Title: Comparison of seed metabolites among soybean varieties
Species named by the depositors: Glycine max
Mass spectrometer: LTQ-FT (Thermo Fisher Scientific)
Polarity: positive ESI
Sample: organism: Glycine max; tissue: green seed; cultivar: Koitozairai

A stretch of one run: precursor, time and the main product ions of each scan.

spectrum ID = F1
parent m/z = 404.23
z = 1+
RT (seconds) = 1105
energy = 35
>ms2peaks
156.18,7
177.15,3
189.18,89
207.26,30
225.22,100
241.12,18
350.37,7
368.00,15
368.84,36
386.56,9
387.30,34

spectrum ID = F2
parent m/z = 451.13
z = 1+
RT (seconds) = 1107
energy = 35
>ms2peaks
243.15,9
271.13,30
289.06,100
331.09,9
415.13,4
433.12,7

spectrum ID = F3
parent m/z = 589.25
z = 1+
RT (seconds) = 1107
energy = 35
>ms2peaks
247.25,9
265.19,19
283.17,21
289.20,7
307.07,21
373.07,7
377.26,8
409.35,7
455.24,22
456.34,6
535.11,30
552.99,84
570.36,13
570.96,100

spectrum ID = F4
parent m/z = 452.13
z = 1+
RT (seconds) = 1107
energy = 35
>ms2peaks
271.06,18
272.12,4
289.02,100
290.14,13
331.03,8
415.17,4
433.11,9

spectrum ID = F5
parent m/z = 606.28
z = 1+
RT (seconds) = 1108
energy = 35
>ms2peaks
363.22,10
393.37,8
395.30,63
396.26,11
535.06,3
552.65,5
553.26,12
570.41,20
571.06,100
588.86,37

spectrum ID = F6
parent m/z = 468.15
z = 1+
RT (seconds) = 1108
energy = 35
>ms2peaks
201.27,14
229.17,8
267.60,4
288.99,100
306.97,4
330.36,5
382.48,4
407.33,7
422.45,4
430.61,6
433.39,6
449.32,13
450.17,23
450.95,79

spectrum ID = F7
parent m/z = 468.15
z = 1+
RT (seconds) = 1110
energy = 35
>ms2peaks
226.18,5
229.24,4
253.22,3
271.25,4
289.08,100
330.15,7
407.08,3
418.12,6
431.48,16
432.70,7
449.03,23
450.52,43
451.15,35
452.50,7

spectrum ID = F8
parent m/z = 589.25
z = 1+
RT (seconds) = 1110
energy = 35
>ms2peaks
265.23,23
283.22,25
307.14,18
377.23,26
455.35,42
456.31,13
523.95,11
534.94,33
552.70,39
553.31,49
562.02,16
569.90,13
571.04,100
571.73,12

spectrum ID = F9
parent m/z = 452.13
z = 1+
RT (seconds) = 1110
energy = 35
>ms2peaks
271.13,21
272.17,4
289.02,100
290.13,11
331.07,8
415.14,4
433.15,11

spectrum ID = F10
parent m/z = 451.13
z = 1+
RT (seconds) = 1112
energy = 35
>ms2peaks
243.26,8
271.06,24
289.11,100
331.09,11
415.09,4
433.20,8

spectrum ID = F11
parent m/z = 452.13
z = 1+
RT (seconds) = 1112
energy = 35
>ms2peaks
271.11,13
272.15,5
289.09,100
290.09,11
331.09,7
415.27,5
433.16,8

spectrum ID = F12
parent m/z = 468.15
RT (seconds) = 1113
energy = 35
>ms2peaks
195.25,11
229.35,7
272.90,8
289.20,54
404.29,8
414.14,7
415.00,8
416.20,9
425.28,7
430.99,7
433.30,9
449.39,34
450.81,100
457.38,13

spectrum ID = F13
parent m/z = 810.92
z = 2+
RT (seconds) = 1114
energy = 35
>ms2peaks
665.90,10
666.68,8
680.10,66
681.11,10
722.61,13
723.52,6
727.63,8
736.65,100
737.56,17
788.20,22
1065.56,7
1164.56,19
1165.64,11
1221.57,8

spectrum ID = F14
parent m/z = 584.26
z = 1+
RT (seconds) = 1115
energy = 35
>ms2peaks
207.17,16
225.11,29
242.93,36
351.16,9
367.91,5
368.72,29
386.27,7
386.98,96
403.75,9
404.84,100

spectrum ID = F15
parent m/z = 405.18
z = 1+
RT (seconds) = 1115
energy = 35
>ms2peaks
116.26,6
137.11,5
207.11,15
209.19,57
225.12,52
226.18,6
243.01,22
293.20,5
315.12,8
355.04,5
368.70,21
386.50,42
387.16,100
388.12,17

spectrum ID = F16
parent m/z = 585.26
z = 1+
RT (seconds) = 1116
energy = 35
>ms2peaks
207.06,15
225.10,29
226.11,4
242.37,6
242.99,28
351.05,5
368.11,10
368.88,28
386.21,7
387.06,86
388.14,14
404.23,33
404.91,100
405.95,12

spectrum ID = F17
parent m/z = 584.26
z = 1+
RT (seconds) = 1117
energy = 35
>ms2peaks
207.10,19
225.13,31
242.89,46
351.23,7
368.36,23
369.04,15
386.07,6
387.02,95
403.26,4
404.07,14
404.79,100

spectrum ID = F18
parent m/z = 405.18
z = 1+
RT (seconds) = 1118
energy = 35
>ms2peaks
131.24,8
191.30,16
207.23,4
209.13,100
225.24,23
226.30,8
242.93,8
303.18,5
328.36,4
367.98,4
370.62,4
381.91,6
386.43,11
387.12,39

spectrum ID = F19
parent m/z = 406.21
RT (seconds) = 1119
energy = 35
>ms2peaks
131.20,6
191.16,3
209.16,100

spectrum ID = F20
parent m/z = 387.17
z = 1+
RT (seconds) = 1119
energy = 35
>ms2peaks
137.20,11
147.09,5
161.10,43
163.20,3
165.05,55
179.25,4
189.16,20
206.61,10
207.22,100
208.09,4
225.16,84
243.04,4
351.12,5
369.13,32

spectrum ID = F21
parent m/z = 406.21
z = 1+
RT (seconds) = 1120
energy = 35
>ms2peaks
131.15,6
209.15,100

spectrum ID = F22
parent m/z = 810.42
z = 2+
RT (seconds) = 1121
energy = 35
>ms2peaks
665.86,8
666.53,12
679.78,39
680.55,38
722.37,11
723.06,10
736.66,100
737.59,21
788.20,16
793.76,7
1065.60,9
1164.57,20
1165.59,13
1221.58,7

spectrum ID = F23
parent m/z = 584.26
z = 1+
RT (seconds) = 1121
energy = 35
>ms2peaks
207.25,16
225.09,23
243.00,37
351.22,7
367.50,4
368.73,19
386.01,8
387.10,83
388.30,5
402.20,4
403.38,5
404.25,16
404.96,100
510.25,6

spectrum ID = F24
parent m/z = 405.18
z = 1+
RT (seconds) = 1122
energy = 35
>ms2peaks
131.10,13
191.12,4
197.05,4
209.18,100
225.18,6
227.19,3
350.92,10
385.50,5
386.41,5
387.17,21
388.20,3

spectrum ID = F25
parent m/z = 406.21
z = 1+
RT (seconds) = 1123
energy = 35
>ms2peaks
131.06,5
209.14,100

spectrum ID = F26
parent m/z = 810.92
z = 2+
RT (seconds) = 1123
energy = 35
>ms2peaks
665.85,11
666.57,13
679.87,31
680.56,34
722.64,16
727.72,5
736.62,100
737.54,16
788.13,17
1065.61,7
1164.59,17
1165.60,11
1221.68,8
1222.63,5

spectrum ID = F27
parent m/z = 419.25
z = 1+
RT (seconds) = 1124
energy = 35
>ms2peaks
173.16,23
201.16,15
219.13,100
220.18,9
288.19,21
383.26,6
401.26,30
402.36,5

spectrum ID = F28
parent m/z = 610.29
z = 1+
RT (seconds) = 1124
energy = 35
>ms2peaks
195.11,16
236.22,8
365.25,13
368.26,12
395.19,6
396.33,10
397.28,100
398.29,20
436.19,16
448.30,100
449.28,25
450.20,5
577.36,26
578.36,7

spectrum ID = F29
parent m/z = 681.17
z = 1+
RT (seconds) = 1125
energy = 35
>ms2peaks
271.12,100
272.22,13
433.21,33
434.28,7
519.12,33
520.22,7
595.03,4

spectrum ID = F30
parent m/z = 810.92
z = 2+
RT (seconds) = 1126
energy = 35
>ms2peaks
666.11,15
680.14,63
681.12,12
722.61,16
727.86,9
736.66,100
737.62,19
787.92,13
788.64,10
793.70,10
1065.56,10
1164.60,18
1165.53,14
1221.58,9

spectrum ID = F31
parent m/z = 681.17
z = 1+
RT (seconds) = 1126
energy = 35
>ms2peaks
271.11,100
272.14,14
433.17,42
434.22,7
519.08,40
520.11,8
595.15,4

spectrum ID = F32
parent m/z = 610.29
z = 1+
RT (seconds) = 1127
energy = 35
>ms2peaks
195.10,15
236.29,10
365.36,15
368.36,10
395.35,6
396.41,12
397.32,96
398.36,24
436.22,15
448.25,100
449.32,27
577.28,23
578.36,7
591.28,4

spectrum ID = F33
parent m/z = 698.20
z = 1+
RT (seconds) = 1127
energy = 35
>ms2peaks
681.11,100
682.31,5

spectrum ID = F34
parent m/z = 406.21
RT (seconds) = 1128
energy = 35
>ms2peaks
131.24,4
191.17,3
209.11,100
227.19,8
387.02,16
388.15,8
389.17,5

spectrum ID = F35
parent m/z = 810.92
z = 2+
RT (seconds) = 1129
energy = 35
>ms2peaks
666.09,20
680.09,55
681.02,15
722.43,11
723.13,10
727.69,6
736.59,100
737.57,22
788.21,17
1065.56,7
1164.55,21
1165.60,15
1221.67,9
1222.67,7

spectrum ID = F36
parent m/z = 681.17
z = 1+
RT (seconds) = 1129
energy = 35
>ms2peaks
271.14,100
272.22,13
433.25,39
434.22,6
519.16,32
520.24,4

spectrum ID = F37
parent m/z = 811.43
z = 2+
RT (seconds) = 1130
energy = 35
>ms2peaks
666.16,16
679.92,29
680.67,34
722.38,8
723.06,7
727.98,11
736.60,100
737.54,17
788.18,16
793.29,7
1065.56,8
1164.57,18
1165.58,12
1222.03,6

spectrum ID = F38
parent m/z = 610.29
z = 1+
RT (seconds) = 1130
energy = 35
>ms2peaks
195.21,15
236.20,8
365.28,12
366.36,5
368.31,10
395.31,6
396.50,10
397.31,86
398.31,22
436.15,14
448.28,100
449.27,26
577.34,20
578.33,9

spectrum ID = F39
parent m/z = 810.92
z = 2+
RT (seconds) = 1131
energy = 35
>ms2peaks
665.83,10
666.62,12
680.08,58
681.03,14
722.69,17
736.69,100
737.64,13
788.09,16
793.71,6
1065.52,7
1164.61,20
1165.59,12
1221.61,8
1222.68,6

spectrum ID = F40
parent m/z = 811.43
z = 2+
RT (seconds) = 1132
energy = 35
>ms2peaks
666.18,28
680.14,100
681.13,19
722.59,31
727.89,12
736.39,95
737.07,92
788.11,28
793.66,15
1065.53,13
1164.61,28
1165.58,23
1221.63,13
1222.64,10

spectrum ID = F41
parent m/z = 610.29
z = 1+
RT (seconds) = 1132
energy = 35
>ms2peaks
195.19,15
236.20,9
365.28,14
366.41,5
368.19,12
396.40,11
397.32,90
398.33,23
436.26,14
448.28,100
449.30,23
577.36,22
578.33,10
592.34,5

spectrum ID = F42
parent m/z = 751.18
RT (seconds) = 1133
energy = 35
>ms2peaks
255.21,100
256.27,14
417.19,7
459.13,5
503.16,65
504.13,15
665.14,21
666.16,8
707.15,7
732.49,3
733.11,8
734.00,4

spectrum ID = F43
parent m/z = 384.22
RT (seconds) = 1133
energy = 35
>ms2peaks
134.97,3
186.99,10
201.64,4
204.95,100
245.45,4
314.25,13
315.06,39
316.11,4
347.72,3
365.16,10
366.41,68
367.10,76
367.90,3

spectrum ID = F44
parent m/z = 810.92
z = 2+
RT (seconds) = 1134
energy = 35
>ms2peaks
666.05,27
680.10,100
680.93,9
722.68,26
736.35,74
737.10,92
787.85,14
793.69,13
994.56,9
1065.60,14
1164.58,24
1165.52,18
1221.57,12
1222.61,8

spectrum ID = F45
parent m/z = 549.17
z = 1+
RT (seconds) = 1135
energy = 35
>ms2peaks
255.11,100
256.13,12
417.05,85
418.16,14

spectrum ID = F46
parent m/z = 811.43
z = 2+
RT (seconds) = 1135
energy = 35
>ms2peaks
666.18,16
679.87,27
680.57,29
722.69,15
727.67,6
736.68,100
737.65,19
788.14,14
788.95,5
793.19,5
1065.59,8
1164.57,16
1165.62,10
1221.63,8

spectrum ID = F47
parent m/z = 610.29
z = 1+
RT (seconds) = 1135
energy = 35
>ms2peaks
195.11,16
236.30,8
365.25,11
366.41,5
368.35,10
395.39,5
397.25,100
398.31,27
436.22,14
448.29,95
449.29,24
450.32,5
577.35,25
578.41,13

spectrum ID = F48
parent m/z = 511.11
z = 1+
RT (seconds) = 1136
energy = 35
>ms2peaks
151.10,54
167.20,7
205.26,8
209.21,8
235.13,11
264.41,9
325.22,61
343.12,74
357.21,10
371.51,8
389.08,7
475.15,47
492.91,100
494.33,21

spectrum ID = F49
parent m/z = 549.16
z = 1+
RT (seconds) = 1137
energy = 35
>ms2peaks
255.13,100
256.09,10
417.09,82
418.20,12

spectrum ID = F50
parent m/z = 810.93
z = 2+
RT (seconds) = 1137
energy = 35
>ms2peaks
665.84,12
666.67,12
680.08,69
681.11,11
722.68,15
736.64,100
737.52,18
788.16,17
793.79,9
1065.44,10
1066.60,7
1164.57,21
1165.54,14
1221.65,11

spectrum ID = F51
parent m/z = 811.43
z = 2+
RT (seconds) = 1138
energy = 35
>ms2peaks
665.89,6
666.55,10
679.91,31
680.83,38
722.62,14
727.73,6
736.64,100
737.60,20
788.15,16
1065.55,8
1164.58,16
1165.58,10
1221.63,6
1222.70,6

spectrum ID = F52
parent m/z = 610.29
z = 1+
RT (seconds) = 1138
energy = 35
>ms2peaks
195.20,10
236.22,7
365.24,10
366.25,4
368.42,10
396.27,7
397.27,85
398.29,25
436.14,13
448.29,100
449.31,21
577.31,24
578.41,6
592.40,4

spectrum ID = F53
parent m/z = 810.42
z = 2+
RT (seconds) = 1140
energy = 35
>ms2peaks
666.10,15
680.11,57
681.15,11
722.61,13
736.64,100
737.64,21
787.89,7
788.56,11
793.22,7
994.47,5
1065.62,8
1164.62,16
1165.70,11
1221.64,7

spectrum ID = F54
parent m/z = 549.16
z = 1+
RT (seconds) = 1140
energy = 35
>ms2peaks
255.16,100
256.22,14
417.05,82
418.07,14
532.04,4

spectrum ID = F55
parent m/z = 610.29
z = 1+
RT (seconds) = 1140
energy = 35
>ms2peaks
195.14,18
236.18,13
365.27,16
366.30,5
368.28,10
396.51,14
397.31,91
398.32,27
435.80,5
436.43,10
448.22,100
449.25,23
577.36,28
578.45,7

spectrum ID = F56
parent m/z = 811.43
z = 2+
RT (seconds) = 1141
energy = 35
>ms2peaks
665.85,12
666.59,15
680.12,71
681.10,24
722.71,22
736.44,100
737.15,79
787.88,13
788.64,20
793.82,10
1065.54,15
1164.52,27
1165.58,21
1221.58,15

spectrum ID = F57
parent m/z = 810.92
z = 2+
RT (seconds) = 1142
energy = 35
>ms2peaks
665.86,7
680.06,51
681.11,16
722.42,8
736.66,100
737.65,18
788.21,17
789.25,6
793.32,8
1065.55,6
1164.59,16
1165.67,10
1221.74,7
1222.51,6

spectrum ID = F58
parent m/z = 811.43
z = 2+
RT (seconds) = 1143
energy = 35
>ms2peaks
666.13,16
680.13,62
681.09,14
722.36,6
723.17,11
736.63,100
737.59,22
788.22,19
793.67,7
1065.49,8
1164.57,19
1165.55,12
1221.63,9
1222.67,7

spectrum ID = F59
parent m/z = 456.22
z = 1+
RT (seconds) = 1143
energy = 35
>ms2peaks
307.06,4
315.20,100
316.17,19
411.31,6
428.32,47
429.31,10
439.09,44
440.26,9

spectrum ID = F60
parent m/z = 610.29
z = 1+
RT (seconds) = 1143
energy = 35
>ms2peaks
195.23,12
236.10,6
365.23,13
366.25,4
368.26,11
395.30,7
396.50,10
397.30,93
398.27,22
436.23,9
448.30,100
449.29,22
577.25,21
578.34,10

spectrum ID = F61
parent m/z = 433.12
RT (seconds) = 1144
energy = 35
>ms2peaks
271.09,100
272.25,12

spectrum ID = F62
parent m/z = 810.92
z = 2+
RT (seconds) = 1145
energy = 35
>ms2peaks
666.04,13
680.10,51
681.12,11
722.39,7
723.11,10
727.56,5
736.60,100
737.55,14
788.17,14
793.28,9
1065.50,7
1164.62,15
1165.61,11
1221.62,9

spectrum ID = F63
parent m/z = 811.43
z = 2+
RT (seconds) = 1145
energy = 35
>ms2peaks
665.82,7
666.60,15
679.96,35
680.59,28
681.67,7
736.67,100
737.56,14
787.93,8
788.62,8
793.53,6
1065.51,9
1164.70,15
1165.64,11
1221.61,10

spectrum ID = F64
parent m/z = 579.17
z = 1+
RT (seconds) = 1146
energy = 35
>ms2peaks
255.17,4
285.19,100
286.18,13
446.98,18
448.11,3

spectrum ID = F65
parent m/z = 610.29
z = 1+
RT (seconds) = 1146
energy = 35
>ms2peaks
195.20,15
236.16,9
365.33,12
366.33,5
368.30,7
395.24,5
396.42,11
397.26,100
398.29,23
436.26,12
448.23,96
449.29,23
577.31,23
578.39,8

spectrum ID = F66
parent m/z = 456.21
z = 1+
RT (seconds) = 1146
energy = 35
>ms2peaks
307.01,7
315.19,100
316.20,19
410.16,3
411.22,8
412.28,4
428.26,43
429.30,10
438.56,15
439.23,39
440.16,9

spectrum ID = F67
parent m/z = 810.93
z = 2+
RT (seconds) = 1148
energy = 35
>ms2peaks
665.88,13
666.57,18
680.14,100
681.11,23
722.68,28
736.41,88
737.09,87
787.96,15
788.62,13
793.59,12
1065.49,12
1164.59,34
1165.55,15
1221.57,13

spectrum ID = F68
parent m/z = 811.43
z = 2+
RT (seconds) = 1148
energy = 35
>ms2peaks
666.13,19
679.90,37
680.55,32
722.42,9
723.11,11
727.74,5
736.64,100
737.58,20
788.12,15
793.00,6
1065.61,9
1164.59,19
1165.63,11
1221.65,10

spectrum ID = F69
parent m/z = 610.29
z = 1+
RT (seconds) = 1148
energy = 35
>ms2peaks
195.19,16
236.27,8
365.30,12
366.34,5
368.26,8
395.40,5
396.47,11
397.35,98
398.34,23
436.27,14
448.35,100
449.40,25
577.39,28
578.37,10

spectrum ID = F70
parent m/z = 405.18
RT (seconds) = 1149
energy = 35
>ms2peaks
225.08,64
226.20,11
227.04,9
257.06,26
303.50,12
311.80,11
323.22,18
334.86,11
337.19,12
339.39,10
370.34,50
386.27,90
387.10,100
388.15,21

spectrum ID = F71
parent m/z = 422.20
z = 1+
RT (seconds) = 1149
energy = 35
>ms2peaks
225.03,7
243.00,44
351.11,7
367.72,10
368.68,49
386.30,20
387.05,100
388.06,3
391.03,7
403.51,7
404.19,11
404.83,82

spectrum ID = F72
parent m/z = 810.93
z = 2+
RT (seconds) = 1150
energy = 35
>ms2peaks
666.13,15
680.13,59
681.11,12
722.44,13
723.17,10
736.67,100
737.58,22
788.25,15
793.21,7
1065.51,8
1066.51,6
1164.64,20
1165.65,13
1221.62,10

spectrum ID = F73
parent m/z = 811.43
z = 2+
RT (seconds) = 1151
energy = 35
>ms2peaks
666.07,14
679.88,29
680.54,30
722.73,13
728.04,6
736.63,100
737.47,12
787.85,11
788.61,8
793.31,8
1065.49,7
1164.60,15
1165.62,11
1221.72,7

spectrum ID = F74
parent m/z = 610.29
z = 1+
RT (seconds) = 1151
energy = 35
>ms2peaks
195.09,18
236.29,8
365.23,12
366.32,5
368.22,9
396.50,11
397.33,97
398.30,23
436.25,11
448.32,100
449.26,25
577.30,25
578.39,7
592.40,4

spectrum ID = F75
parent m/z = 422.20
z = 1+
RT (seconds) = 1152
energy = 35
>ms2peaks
225.02,12
237.09,3
242.76,44
351.17,6
354.21,4
367.97,17
368.91,39
386.24,16
387.00,100
388.10,5
391.08,19
403.46,7
404.78,88

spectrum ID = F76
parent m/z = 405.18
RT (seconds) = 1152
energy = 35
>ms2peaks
201.20,18
205.17,11
209.29,22
225.10,20
227.15,19
301.71,12
307.07,11
331.61,12
369.15,33
373.31,25
374.21,20
386.46,100
387.24,60
388.03,41

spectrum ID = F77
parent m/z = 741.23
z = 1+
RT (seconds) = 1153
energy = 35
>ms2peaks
287.08,100
433.18,5
449.08,13
594.92,22

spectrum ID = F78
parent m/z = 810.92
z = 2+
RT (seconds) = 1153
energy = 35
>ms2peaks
666.10,14
679.86,38
680.58,33
722.62,11
736.66,100
737.64,12
788.20,19
792.91,7
793.63,8
1065.59,7
1164.68,16
1165.63,13
1221.53,10
1222.56,8

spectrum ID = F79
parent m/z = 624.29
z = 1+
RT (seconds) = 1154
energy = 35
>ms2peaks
209.26,39
227.15,7
354.01,4
363.22,4
381.28,9
395.29,20
411.46,8
413.28,43
439.14,5
457.15,11
474.98,10
593.30,11
607.30,100
608.45,13

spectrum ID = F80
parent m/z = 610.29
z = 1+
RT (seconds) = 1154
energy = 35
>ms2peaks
195.12,17
236.21,10
365.29,14
366.29,5
368.27,10
396.44,9
397.26,100
398.27,22
436.18,15
448.22,100
449.24,27
450.22,6
577.31,26
578.43,8

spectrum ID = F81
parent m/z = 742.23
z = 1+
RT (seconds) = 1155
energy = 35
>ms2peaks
287.17,100
288.18,10
433.15,4
449.04,14
594.96,22

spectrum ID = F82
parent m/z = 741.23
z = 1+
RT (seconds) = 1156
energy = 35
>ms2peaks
287.12,100
433.17,7
449.06,13
594.90,22

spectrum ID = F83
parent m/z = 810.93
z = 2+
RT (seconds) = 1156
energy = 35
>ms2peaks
665.79,11
666.56,10
680.10,52
681.13,16
722.60,13
727.68,9
736.61,100
737.45,15
787.87,9
788.67,15
794.23,8
1164.56,15
1165.63,11
1221.69,8

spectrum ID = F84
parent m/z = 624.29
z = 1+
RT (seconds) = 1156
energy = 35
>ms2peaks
195.20,4
209.11,23
363.09,5
381.15,9
395.30,21
411.34,5
413.26,35
456.71,4
457.34,5
475.16,8
591.45,4
593.16,11
607.29,100
608.30,6

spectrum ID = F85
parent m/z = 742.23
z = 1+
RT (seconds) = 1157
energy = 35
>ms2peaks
287.12,100
288.19,11
433.07,6
449.01,15
595.00,18
596.06,7

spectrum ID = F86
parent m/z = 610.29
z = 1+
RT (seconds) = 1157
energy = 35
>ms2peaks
195.11,15
236.23,9
365.25,17
366.31,5
368.24,9
395.31,5
396.54,15
397.30,88
398.31,25
436.26,13
448.26,100
449.30,21
577.33,26
578.34,8

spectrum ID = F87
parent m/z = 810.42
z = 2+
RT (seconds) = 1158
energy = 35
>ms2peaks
666.14,35
680.06,93
681.11,19
722.69,28
727.82,12
736.38,91
737.10,100
788.16,25
789.11,11
1065.63,15
1164.55,31
1165.58,16
1221.60,18
1222.69,13

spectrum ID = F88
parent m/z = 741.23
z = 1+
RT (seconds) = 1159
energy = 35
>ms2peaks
287.13,100
433.15,4
449.10,12
595.04,21

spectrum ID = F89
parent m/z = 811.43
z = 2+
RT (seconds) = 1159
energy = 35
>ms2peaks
666.15,18
680.11,59
681.14,13
722.67,16
736.66,100
737.47,14
738.15,6
787.89,9
788.52,10
793.36,6
1065.57,11
1164.67,16
1165.60,12
1222.55,6

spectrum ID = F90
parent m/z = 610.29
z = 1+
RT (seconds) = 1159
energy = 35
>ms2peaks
195.13,14
236.25,7
365.33,10
366.22,5
368.17,13
396.40,9
397.31,100
398.36,20
436.30,12
448.28,88
449.33,20
577.34,21
578.48,8
592.32,5

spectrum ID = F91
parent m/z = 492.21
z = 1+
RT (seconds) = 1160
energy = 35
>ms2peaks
163.11,8
191.13,11
209.14,15
225.13,5
227.14,100
228.08,8
288.96,33
306.85,20
421.16,21
438.94,36
456.43,6
457.05,32
474.20,16
474.96,8
